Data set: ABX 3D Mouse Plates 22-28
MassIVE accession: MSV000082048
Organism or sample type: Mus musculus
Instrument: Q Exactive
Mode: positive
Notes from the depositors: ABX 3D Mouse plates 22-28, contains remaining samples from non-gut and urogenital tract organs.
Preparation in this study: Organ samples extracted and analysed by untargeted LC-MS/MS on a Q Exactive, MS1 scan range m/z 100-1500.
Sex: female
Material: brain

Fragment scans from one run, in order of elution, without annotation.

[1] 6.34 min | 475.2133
major (above 25% of base peak): 154.9417 172.9522 210.9683 457.2014 475.2147. minor (below 25%): 51.9267 75.9961 136.9314 183.7955 228.9782 339.2231 456.1436.

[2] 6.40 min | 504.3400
major (above 25% of base peak): 86.0966 163.0156 504.3452. minor (below 25%): 78.9323 103.0722 125.0000 148.0447 181.0260 184.0742 445.2719.

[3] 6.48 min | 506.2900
major (above 25% of base peak): 88.0394 155.0103. minor (below 25%): 81.0701 135.1174 265.2523 365.3050.

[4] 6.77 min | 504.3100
major (above 25% of base peak): 341.3052 461.2640. minor (below 25%): 85.1016 86.0968 120.9666 164.0092 176.9931 183.0125 195.0034 304.0988 304.1335 321.8645 346.0616 381.2967 410.2297 443.2553 461.3230 462.2678 504.3056.

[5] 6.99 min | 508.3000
major (above 25% of base peak): 88.0395. minor (below 25%): 62.0607 70.0293 97.1015 98.9840 138.9060 155.0107 293.7697 349.9102 367.3214 390.2795 484.1506 501.4206.

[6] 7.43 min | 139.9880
major (above 25% of base peak): 116.9720. minor (below 25%): 57.9353 74.0967 98.9614 139.9880.

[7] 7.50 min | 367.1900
major (above 25% of base peak): 116.9722 173.0108 174.9904 177.0058 189.0056 303.1456 321.1583. minor (below 25%): 53.9612 109.0965 116.9849 131.0011 140.9846 145.0173 157.0178 158.9953 187.0266 285.1365 326.1643.

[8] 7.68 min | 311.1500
major (above 25% of base peak): 131.0005 174.9902 185.0104 189.0055 203.0212. minor (below 25%): 69.0702 116.9844 140.9845 143.0007 145.0149 153.0216 157.0152 167.0368 169.0165 170.9951 171.0312 181.0522 195.0677 199.0267 207.0688 216.1215 309.1351.

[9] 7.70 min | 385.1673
major (above 25% of base peak): 140.9849 170.9947 174.9900 185.0108 189.0057 385.1662. minor (below 25%): 131.0002 143.0004 153.9922 155.0000 157.0160 165.0210 167.0004 169.0159 177.0207 179.0007 181.0164 186.9901 191.0004 191.0367 194.9949 197.0109 199.0264 201.0052 203.0213 203.0378 205.0148 205.0522 209.0108 211.0268 213.0057 215.0208 215.0386 223.0266 231.0667 277.0723.

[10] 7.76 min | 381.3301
major (above 25% of base peak): 381.3294. minor (below 25%): 78.0949 129.0473 145.0428 179.9212 282.9173 329.6565 363.3175.

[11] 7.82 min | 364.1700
major (above 25% of base peak): 132.9957 142.9799 144.9958 159.0116 171.0117 176.9854 187.0058 191.0010 192.0037 201.0219 203.0009 205.0172 213.0218 225.0220 227.0379 231.0328 364.1664. minor (below 25%): 165.0008 167.0169 168.9962 172.9905 183.0113 184.9906 185.0271 189.0049 192.9973 193.0317 199.0060 207.0478 211.0070 214.0242 229.0168 232.0351 233.0301 266.0561 267.0692.

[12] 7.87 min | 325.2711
major (above 25% of base peak): 325.2711. minor (below 25%): 233.8999 238.7815 243.8845 261.8936.

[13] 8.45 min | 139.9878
major (above 25% of base peak): 116.9719. minor (below 25%): 57.9353 74.0967 98.9613 139.9879.

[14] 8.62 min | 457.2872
major (above 25% of base peak): 345.1618 401.2243. minor (below 25%): 57.0705 81.9619 115.9641 246.0703 289.0975 402.2260 417.9774 457.2848.

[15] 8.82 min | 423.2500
major (above 25% of base peak): 116.9720 116.9845 158.9952 167.0364 170.9953 173.0110 174.9900 177.0058 187.0265 189.0058 199.0274 203.0227 341.1993 359.2094 377.2206. minor (below 25%): 131.0004 140.0012 143.0004 145.0160 153.0211 155.0370 157.0165 169.0526 171.0315 181.0521 185.0113 191.0218 195.0683 209.0837 215.0586 217.0385 223.0990 229.0745 237.1148 360.2138 382.2264.

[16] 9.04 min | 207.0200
major (above 25% of base peak): 115.9642. minor (below 25%): 116.9725 133.9747 156.9908 165.9910 184.0016.

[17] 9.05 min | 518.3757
major (above 25% of base peak): 305.1292 361.1929 417.2557 473.3177. minor (below 25%): 249.0676 362.1954 418.2580.

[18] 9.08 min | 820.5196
major (above 25% of base peak): 184.0735. minor (below 25%): 86.0966 124.9376 167.9802 519.7184 527.0815.

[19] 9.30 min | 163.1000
major (above 25% of base peak): 113.9637 163.0977. minor (below 25%): 72.9373 90.9475 105.0333 114.9983 121.0757 122.0710 123.0790 131.9742 135.0907.

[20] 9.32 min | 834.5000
major (above 25% of base peak): 120.9661 164.0084 184.0733. minor (below 25%): 71.9881 86.0967 102.0385 635.3936.

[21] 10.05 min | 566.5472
major (above 25% of base peak): 264.2685 282.2785. minor (below 25%): 82.0653 252.2679 265.2716 281.2956 283.2823 299.3044 309.3253 310.3085 311.3145 327.3378.

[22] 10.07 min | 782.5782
major (above 25% of base peak): 184.0733. minor (below 25%): 86.0965 124.9998 259.7970 262.2531 263.2560 264.2682 611.7397.

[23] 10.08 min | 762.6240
major (above 25% of base peak): 184.0731 262.2523 264.2686. minor (below 25%): 81.0701 82.0653 124.9852 193.9023 263.2575 305.2209 329.1055 444.1437.

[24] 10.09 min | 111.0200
major (above 25% of base peak): 88.0043 89.0022 97.0096. minor (below 25%): 98.0073.

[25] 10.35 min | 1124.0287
major (above 25% of base peak): 560.5022 586.5167. minor (below 25%): 561.5039 587.5225.

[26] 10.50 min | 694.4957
major (above 25% of base peak): 57.0704 383.1404 439.2035 495.2661 551.3282 607.3905. minor (below 25%): 53.9728 90.0763 178.2206 220.9237 224.9620 277.9733 327.0790 418.0889 496.2695 552.3284 663.4538.

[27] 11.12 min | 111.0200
major (above 25% of base peak): 88.0043 89.0020 97.0096. minor (below 25%): 70.0654 78.9992 98.0074.

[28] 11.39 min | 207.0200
major (above 25% of base peak): 115.9641. minor (below 25%): 133.9745 165.9912 184.0017.

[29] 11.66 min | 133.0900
major (above 25% of base peak): 64.9276 89.0021 89.0597 98.0071. minor (below 25%): 90.0008 117.9593 118.9679 123.9646.

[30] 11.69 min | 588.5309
major (above 25% of base peak): 588.5375. minor (below 25%): 124.9959 283.2683 515.6561.
